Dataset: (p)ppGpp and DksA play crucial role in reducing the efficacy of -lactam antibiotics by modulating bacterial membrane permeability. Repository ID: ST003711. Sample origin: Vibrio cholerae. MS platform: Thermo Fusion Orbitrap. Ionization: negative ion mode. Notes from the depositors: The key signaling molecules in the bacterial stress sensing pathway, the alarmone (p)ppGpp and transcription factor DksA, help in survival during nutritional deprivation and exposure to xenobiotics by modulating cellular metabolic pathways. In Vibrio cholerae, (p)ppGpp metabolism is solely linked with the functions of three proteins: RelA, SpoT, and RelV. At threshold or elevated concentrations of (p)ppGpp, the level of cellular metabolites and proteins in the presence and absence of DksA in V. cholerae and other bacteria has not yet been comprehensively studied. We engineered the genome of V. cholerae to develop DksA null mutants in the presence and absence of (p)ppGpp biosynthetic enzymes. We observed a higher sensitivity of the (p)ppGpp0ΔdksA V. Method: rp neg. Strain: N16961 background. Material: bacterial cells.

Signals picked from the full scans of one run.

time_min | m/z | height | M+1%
13.53 | 536.884 | 2.6e3 | -
13.56 | 391.915 | 4.6e3 | -
13.56 | 124.040 | 4.5e3 | -
13.56 | 327.859 | 4.1e3 | -
13.56 | 151.040 | 3.8e3 | -
13.56 | 232.935 | 3.6e3 | -
13.56 | 187.934 | 3.1e3 | -
13.56 | 617.225 | 2.7e3 | -
13.59 | 314.953 | 3.8e3 | -
13.59 | 184.950 | 3.4e3 | -
13.59 | 179.035 | 3.2e3 | -
13.59 | 156.895 | 2.5e3 | -
13.62 | 285.943 | 3.7e3 | -
13.62 | 229.937 | 2.7e3 | -
13.65 | 195.811 | 1.5e4 | -
13.65 | 269.212 | 3.8e3 | -
13.65 | 166.833 | 3.4e3 | -
13.65 | 420.251 | 3.2e3 | -
13.68 | 208.936 | 8.0e3 | -
13.68 | 245.951 | 4.1e3 | -
13.68 | 186.898 | 3.4e3 | -
13.68 | 212.929 | 3.4e3 | -
13.68 | 257.919 | 3.0e3 | -
13.71 | 217.850 | 2.9e3 | -
13.74 | 85.029 | 3.2e3 | -
13.77 | 199.887 | 5.1e3 | -
13.80 | 90.993 | 1.3e4 | -
13.80 | 90.992 | 1.1e4 | -
13.83 | 91.014 | 1.8e4 | -
